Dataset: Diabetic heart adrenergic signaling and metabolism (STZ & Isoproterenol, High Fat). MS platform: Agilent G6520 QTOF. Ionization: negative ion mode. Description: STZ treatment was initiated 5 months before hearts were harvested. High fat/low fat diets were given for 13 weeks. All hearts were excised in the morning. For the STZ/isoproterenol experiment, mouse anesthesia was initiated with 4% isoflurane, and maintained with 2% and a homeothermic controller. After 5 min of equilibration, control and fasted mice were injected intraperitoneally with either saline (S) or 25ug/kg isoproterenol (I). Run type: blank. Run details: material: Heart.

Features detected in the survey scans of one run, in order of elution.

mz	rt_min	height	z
726.560	7.35	5.7e2	-
116.928	7.37	5.4e2	-
939.004	7.39	6.8e2	-
135.895	7.39	5.5e2	-
635.210	7.40	1.3e3	-
327.232	7.40	5.8e2	-
177.041	7.42	7.2e2	-
702.534	7.42	6.5e2	-
253.216	7.42	5.4e2	-
613.898	7.44	5.7e2	-
1122.020	7.45	9.0e2	-
293.126	7.47	6.1e2	-
444.134	7.47	5.8e2	-
822.587	7.47	5.5e2	1
233.040	7.49	7.7e2	-
111.001	7.49	5.3e2	-
198.957	7.50	8.0e2	-
873.694	7.50	7.2e2	-
795.980	7.52	9.7e2	-
723.473	7.52	9.0e2	-
759.980	7.52	5.8e2	-
275.109	7.55	9.2e2	-
731.970	7.55	6.0e2	-
849.650	7.55	5.3e2	-
130.993	7.59	7.3e2	-
241.216	7.59	6.3e2	-
759.478	7.60	8.7e2	-
773.489	7.60	6.7e2	-
247.047	7.62	1.0e3	-
208.069	7.62	9.6e2	-
746.475	7.64	1.3e3	-
233.043	7.64	8.5e2	-
758.474	7.64	5.5e2	-
991.958	7.65	6.7e2	-
709.454	7.65	5.9e2	-
271.101	7.67	1.0e3	-
731.979	7.67	7.1e2	2
745.927	7.67	5.7e2	-
198.894	7.69	8.9e2	-
180.990	7.69	5.9e2	-
136.938	7.69	5.8e2	-
194.910	7.70	8.2e2	-
877.950	7.70	5.9e2	-
253.218	7.70	5.7e2	-
746.971	7.73	1.3e3	-
112.052	7.73	7.4e2	-
248.975	7.75	1.1e3	-
282.253	7.75	1.0e3	-
204.916	7.75	5.9e2	-
232.923	7.77	7.3e2	-
670.588	7.77	5.8e2	-
285.100	7.80	1.2e3	-
751.548	7.80	9.9e2	-
599.234	7.80	8.2e2	-
327.231	7.80	5.6e2	-
1015.993	7.80	5.5e2	-
1159.992	7.82	9.8e2	-
991.952	7.82	8.2e2	-
180.926	7.82	7.6e2	-
120.040	7.85	7.8e2	-
637.209	7.85	6.3e2	-
846.626	7.87	6.6e2	-
711.940	7.88	1.0e3	-
233.003	7.90	1.3e3	-
734.472	7.90	8.2e2	-
275.113	7.90	7.6e2	-
177.040	7.90	6.2e2	-
230.991	7.90	5.4e2	-
702.547	7.90	5.4e2	-
325.032	7.92	7.3e2	-
111.002	7.92	6.5e2	-
232.925	7.92	6.4e2	-
233.045	7.93	1.0e3	-
519.108	7.95	5.3e2	-
246.898	7.98	6.6e2	-
194.906	8.03	8.4e2	-
728.579	8.03	6.5e2	-
275.107	8.03	6.4e2	-
258.922	8.05	1.3e3	-
215.093	8.05	9.1e2	-
227.200	8.05	6.8e2	-
197.808	8.05	6.1e2	-
198.954	8.05	5.9e2	-
215.031	8.05	5.8e2	-
873.694	8.07	6.1e2	-
795.984	8.08	9.8e2	2
734.973	8.08	9.5e2	-
177.044	8.08	7.3e2	-
465.143	8.08	6.2e2	-
108.902	8.08	5.4e2	-
265.148	8.10	8.4e2	-
991.960	8.10	8.3e2	-
728.571	8.10	8.0e2	-
180.928	8.10	5.7e2	-
620.600	8.12	6.0e2	-
208.072	8.13	8.5e2	-
748.982	8.13	6.8e2	-
846.631	8.13	6.1e2	-
723.476	8.15	9.5e2	-
256.853	8.15	5.7e2	-
